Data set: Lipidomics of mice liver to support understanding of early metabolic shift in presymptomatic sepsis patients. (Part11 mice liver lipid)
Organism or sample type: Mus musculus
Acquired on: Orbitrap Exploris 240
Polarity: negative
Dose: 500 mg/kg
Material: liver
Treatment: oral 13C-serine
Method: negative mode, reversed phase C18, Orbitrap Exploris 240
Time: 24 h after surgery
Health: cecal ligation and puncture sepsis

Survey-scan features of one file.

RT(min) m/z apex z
5.50 799.532 6.8e4 1
5.51 1055.462 2.1e5 1
5.51 955.486 1.0e5 1
5.51 734.476 9.9e4 1
5.51 973.487 9.7e4 1
5.51 977.464 7.7e4 -
5.53 987.476 3.3e5 1
5.53 993.492 1.9e5 1
5.53 915.477 1.1e5 1
5.53 1123.450 8.1e4 1
5.53 1139.418 7.1e4 -
5.53 1061.478 6.2e4 -
5.53 942.490 5.8e4 -
5.54 857.131 2.3e5 1
5.54 781.114 1.4e5 1
5.54 798.529 1.4e5 -
5.54 779.115 1.3e5 -
5.54 807.135 1.2e5 1
5.54 806.135 1.1e5 -
5.54 880.030 1.0e5 1
5.54 879.033 9.4e4 -
5.54 888.061 7.0e4 -
5.55 780.116 1.2e5 -
5.55 878.032 9.2e4 -
5.55 1071.432 6.3e4 1
5.59 790.502 5.9e4 -
5.65 342.051 6.3e4 -
5.66 893.155 2.3e5 1
5.66 864.531 1.9e5 1
5.66 1009.132 1.1e5 -
5.66 1140.493 9.5e4 1
5.66 927.526 9.4e4 -
5.66 956.149 7.7e4 -
5.66 958.521 7.2e4 1
5.66 1062.480 6.2e4 1
5.66 535.288 6.1e4 -
5.67 1010.535 2.1e5 1
5.67 255.822 1.6e5 -
5.67 229.874 1.3e5 -
5.67 1007.148 1.2e5 1
5.67 1010.128 1.1e5 1
5.67 932.518 1.1e5 1
5.67 203.082 9.4e4 -
5.67 274.960 9.1e4 -
5.67 223.840 8.6e4 -
5.67 891.550 8.0e4 1
5.67 1078.525 6.4e4 1
5.68 249.978 2.6e5 -
5.68 1072.505 2.2e5 1
5.68 215.868 1.9e5 -
5.68 261.892 1.6e5 -
5.68 504.134 1.3e5 1
5.68 217.866 1.3e5 -
5.68 203.074 8.9e4 -
5.68 512.166 7.1e4 -
5.68 1134.476 7.0e4 -
5.68 495.245 6.9e4 -
5.68 804.107 6.8e4 -
5.68 1202.463 6.6e4 1
5.68 805.104 6.2e4 -
5.68 271.921 6.0e4 -
5.69 1013.491 2.0e5 1
5.69 1081.478 1.4e5 1
5.69 866.449 1.1e5 -
5.69 999.504 8.4e4 1
5.69 878.572 7.7e4 -
5.69 543.224 7.0e4 -
5.69 1089.486 6.6e4 1
5.69 1003.482 6.3e4 -
5.69 391.031 6.2e4 -
5.69 1149.460 6.2e4 1
5.70 492.109 1.4e5 -
5.70 201.071 1.0e5 -
5.70 934.438 9.2e4 1
5.70 941.491 6.8e4 1
5.70 897.153 6.5e4 -
5.71 203.087 2.1e5 -
5.71 804.479 1.4e5 1
5.71 1019.507 1.4e5 1
5.71 502.137 1.4e5 -
5.71 491.359 1.2e5 1
5.71 890.450 9.1e4 1
5.71 239.949 9.0e4 -
5.71 212.911 7.4e4 -
5.71 1022.492 6.2e4 -
5.72 810.507 2.6e5 1
5.72 901.506 1.9e5 1
5.72 257.819 1.7e5 -
5.72 828.479 1.3e5 1
5.72 963.476 1.0e5 -
5.72 1031.464 7.1e4 -
5.72 821.533 6.5e4 -
5.72 969.493 5.8e4 -
5.73 829.115 1.2e5 -
5.73 212.947 6.8e4 -
5.74 830.116 1.2e5 1
5.74 892.533 9.7e4 -
5.74 608.331 9.2e4 -
5.74 263.889 8.3e4 -
5.77 221.842 3.0e5 -
5.77 916.531 6.6e4 -
5.77 222.028 5.8e4 -
5.78 299.866 6.3e4 -
5.78 259.816 6.1e4 -
5.82 1008.149 6.9e4 -
5.83 893.155 2.0e5 1
5.83 1009.124 1.5e5 1
5.83 803.105 9.3e4 -
5.83 931.131 6.0e4 1
5.86 733.550 1.2e5 1
5.88 808.513 1.6e5 1
5.88 769.148 1.4e5 1
5.88 927.522 9.4e4 -
5.92 758.497 6.6e4 1
5.93 836.544 3.3e5 1
5.95 806.135 1.3e5 1
5.95 879.034 1.1e5 -
5.95 870.002 1.0e5 1
5.95 868.003 7.1e4 -
5.97 779.115 3.0e5 1
5.97 878.032 1.2e5 -
5.97 869.005 6.6e4 -
5.97 297.869 6.6e4 -
5.98 880.031 1.1e5 1
5.98 802.122 6.1e4 1
6.00 852.510 5.9e4 -
6.02 205.840 2.1e5 -
6.02 246.965 8.3e4 -
6.04 607.328 2.3e5 -
6.04 494.106 1.2e5 -
6.04 543.224 7.8e4 -
6.05 916.465 2.3e5 -
6.05 565.281 1.6e5 -
6.05 984.452 1.2e5 1
6.05 922.482 1.1e5 1
6.05 274.960 9.7e4 -
6.05 934.521 8.9e4 -
6.05 211.949 8.2e4 -
6.05 231.918 6.9e4 -
6.05 970.492 6.6e4 -
6.05 295.043 6.5e4 -
6.05 1060.462 6.4e4 -
6.05 900.489 5.8e4 -
6.06 854.495 3.2e5 1
6.06 254.957 2.0e5 -
6.06 271.007 1.6e5 -
6.06 208.977 1.2e5 -
6.06 1116.492 1.1e5 1
6.06 203.978 7.9e4 -
6.06 1038.476 7.6e4 -
6.07 980.517 3.4e5 1
6.07 892.531 3.4e5 1
6.07 521.083 3.2e5 -
6.07 252.996 2.9e5 -
6.07 1048.505 2.0e5 1
6.07 986.534 1.8e5 1
6.07 790.516 1.8e5 -
6.07 306.937 1.6e5 -
6.07 936.519 1.4e5 -
6.07 593.122 1.4e5 1
6.07 465.247 1.3e5 -
6.07 746.168 1.2e5 -
6.07 523.080 1.1e5 -
6.07 748.167 9.0e4 -
6.07 867.550 8.9e4 -
6.07 535.289 7.7e4 -
6.07 258.952 6.8e4 -
6.07 1084.460 6.7e4 -
6.07 1066.479 6.6e4 -
6.07 507.294 6.6e4 -
6.07 871.540 5.8e4 -
6.08 845.146 3.1e5 1
6.08 611.133 2.5e5 -
6.08 840.531 2.2e5 1
6.08 228.960 2.1e5 -
6.08 522.083 1.9e5 -
6.08 902.523 1.7e5 -
6.08 777.507 1.6e5 1
6.08 613.131 1.4e5 -
6.08 719.149 1.4e5 1
6.08 900.575 1.2e5 1
6.08 999.494 1.1e5 -
6.08 917.468 1.1e5 -
6.08 955.506 1.1e5 -
6.08 1090.477 1.0e5 -
6.08 709.481 8.2e4 -
6.08 792.515 8.0e4 -
6.08 876.508 7.8e4 -
6.08 602.482 7.5e4 -
6.08 318.023 7.1e4 -
6.08 1110.474 7.0e4 -
6.08 222.028 6.5e4 -
6.08 271.921 6.5e4 -
6.08 961.524 6.4e4 -
6.08 1128.450 5.9e4 -
6.10 930.501 2.5e5 -
6.10 612.133 1.7e5 -
6.10 201.071 1.2e5 -
6.10 908.516 1.2e5 1
6.10 814.516 1.1e5 1
6.10 1022.490 1.1e5 1
6.10 747.168 1.1e5 -
6.10 222.985 7.5e4 -
6.10 990.468 6.2e4 -
6.10 964.540 6.0e4 1
6.11 1005.092 8.7e4 -
6.11 820.512 7.4e4 -
6.11 791.519 7.2e4 -
6.11 976.502 6.0e4 -
6.12 1016.086 2.3e5 -
6.12 903.211 2.2e5 1
6.12 954.503 1.9e5 -
6.12 803.554 1.8e5 -
6.12 998.489 1.7e5 -
6.12 964.189 1.4e5 -
6.12 1026.114 1.1e5 1
6.12 937.523 8.3e4 1
6.12 1054.520 7.4e4 1
6.12 935.529 6.8e4 -
6.12 1134.464 6.7e4 -
6.13 1000.159 2.0e5 1
6.13 883.210 1.7e5 -
6.13 989.209 1.7e5 1
6.13 931.505 1.2e5 -
6.13 1039.207 9.7e4 1
6.13 1067.482 9.1e4 -
6.13 800.495 8.5e4 -
6.13 1103.140 8.3e4 -
6.13 924.179 7.5e4 -
6.14 921.180 3.2e5 1
6.14 1015.165 2.3e5 1
6.14 225.025 1.7e5 -
6.14 963.191 1.2e5 -
6.14 898.203 1.2e5 1
6.14 804.479 8.9e4 -
6.14 954.078 8.9e4 -
6.14 991.109 8.7e4 -
6.14 1002.088 8.5e4 1
6.14 430.860 7.9e4 -
6.14 227.495 7.8e4 -
6.14 870.538 7.7e4 -
6.14 931.134 5.9e4 -
6.15 1018.084 3.3e5 1
6.15 203.087 2.8e5 -
6.15 224.027 2.8e5 -
6.15 994.048 2.7e5 1
6.15 919.183 2.3e5 1
6.15 979.075 2.1e5 1
6.15 1017.086 2.0e5 -
6.15 387.097 1.7e5 -
6.15 992.050 1.7e5 1
6.15 1028.112 1.1e5 -
6.15 964.108 1.1e5 1
6.15 989.109 7.1e4 -
6.16 859.535 3.1e5 1
6.16 991.186 2.8e5 1
6.16 297.047 1.6e5 -
6.16 203.074 1.3e5 -
6.16 960.143 1.1e5 1
6.16 1104.141 8.0e4 1
6.16 418.894 7.8e4 -
6.16 1021.083 7.6e4 -
6.16 782.534 6.2e4 -
6.17 876.574 2.0e5 1
6.17 897.204 1.7e5 -
6.17 862.559 1.5e5 1
6.17 955.079 1.1e5 -
6.17 965.187 8.7e4 -
6.17 895.154 6.1e4 -
6.17 937.150 5.9e4 -
6.18 813.489 6.5e4 -
6.18 280.905 6.1e4 -
6.18 514.893 5.8e4 -
6.19 828.478 7.2e4 -
6.20 823.548 7.2e4 -
6.25 769.147 6.0e4 1
6.28 818.066 3.1e5 1
6.28 808.037 1.8e5 1
6.28 494.106 1.0e5 -
6.28 211.949 9.1e4 -
6.28 742.155 6.8e4 1
6.28 362.873 5.8e4 -
6.29 771.518 2.7e5 1
6.29 771.147 1.5e5 1
6.29 828.095 1.4e5 1
6.29 808.513 1.2e5 1
6.29 203.978 7.4e4 -
6.29 342.051 7.3e4 -
6.29 1087.479 6.8e4 -
6.29 753.542 6.7e4 -
6.29 775.066 6.1e4 -
6.30 204.974 2.6e5 -
6.30 755.174 1.3e5 -
6.30 201.071 1.2e5 -
6.30 1030.522 1.1e5 1
6.30 313.054 1.0e5 -
6.30 756.175 1.0e5 1
6.30 978.508 9.9e4 -
6.30 940.538 9.6e4 1
6.30 933.127 8.9e4 -
6.30 1160.481 7.9e4 -
6.30 639.127 7.3e4 -
6.30 1108.466 6.7e4 1
6.30 347.020 6.1e4 -
6.30 391.031 5.8e4 -
6.31 521.082 2.2e5 1
6.31 818.531 1.9e5 1
6.31 611.132 1.7e5 1
6.31 910.522 1.6e5 1
6.31 1014.479 1.0e5 1
6.31 849.123 9.7e4 1
6.31 1222.450 8.3e4 1
6.31 1040.478 8.2e4 -
6.31 300.013 7.4e4 -
6.31 246.965 6.7e4 -
6.31 962.474 6.6e4 1
6.31 768.188 6.2e4 1
6.31 300.003 5.9e4 -
6.32 878.522 2.4e5 1
6.32 228.960 2.3e5 -
6.32 817.157 2.1e5 1
6.32 843.549 1.8e5 1
6.32 884.518 1.7e5 -
6.32 1086.475 1.4e5 -
6.32 203.074 1.2e5 -
6.32 952.504 9.6e4 1
6.32 728.108 8.7e4 -
6.32 271.921 7.4e4 -
6.32 1030.457 7.1e4 1
6.32 1083.469 6.6e4 -
6.32 535.289 6.6e4 -
6.32 253.960 6.4e4 -
6.32 1138.485 5.8e4 -
6.32 935.126 5.8e4 -
6.34 1092.493 2.3e5 1
6.34 893.156 1.3e5 -
6.34 885.552 1.1e5 -
6.34 727.108 1.1e5 -
6.34 988.535 7.5e4 -
6.34 960.536 7.3e4 1
6.34 968.487 7.2e4 1
6.34 239.903 7.2e4 -
6.34 257.955 6.9e4 -
6.34 1056.524 6.3e4 -
6.35 812.545 2.3e5 1
6.35 817.534 2.0e5 -
6.35 886.514 8.6e4 -
6.35 1008.526 6.1e4 -
6.35 1041.485 5.9e4 -
6.35 212.947 5.8e4 -
6.36 1154.463 1.2e5 1
6.36 946.495 1.1e5 1
6.36 895.153 7.0e4 -
6.36 880.528 6.9e4 -
6.36 1161.484 6.8e4 -
6.37 934.129 7.5e4 -
6.37 894.156 7.3e4 -
6.38 502.137 1.3e5 1
6.38 780.479 6.6e4 -
6.39 263.889 7.5e4 -
6.40 239.949 1.9e5 -
6.40 212.911 8.5e4 -
6.40 303.939 7.5e4 -
6.40 205.988 6.8e4 -
6.40 307.937 6.6e4 -
6.40 241.946 6.5e4 -
6.43 205.840 2.2e5 -
6.44 492.109 8.7e4 -
6.44 209.834 7.3e4 -
6.44 297.869 6.0e4 -
6.46 798.528 7.1e4 1
6.50 892.464 2.0e5 1
6.50 733.480 1.5e5 1
6.50 898.480 1.2e5 -
6.50 897.549 9.9e4 1
6.50 308.907 9.8e4 -
6.50 813.526 6.4e4 -
6.51 805.482 8.0e4 -
6.51 223.839 6.8e4 -
6.51 820.464 6.0e4 1
6.52 830.494 3.2e5 1
6.52 775.067 2.3e5 1
6.52 849.123 2.0e5 -
6.52 774.069 1.8e5 -
6.52 878.075 1.3e5 1
6.52 960.452 1.2e5 1
6.52 812.520 1.1e5 2
6.52 743.155 1.1e5 -
6.52 753.506 8.5e4 -
6.52 218.817 7.1e4 -
6.52 221.889 6.0e4 -
6.53 876.574 2.0e5 1
6.53 773.533 2.0e5 1
6.53 203.074 1.6e5 -
6.53 868.048 1.4e5 1
6.53 201.071 1.2e5 -
6.53 504.135 9.7e4 -
6.53 816.069 9.5e4 -
6.53 866.449 8.3e4 -
6.53 842.070 7.6e4 -
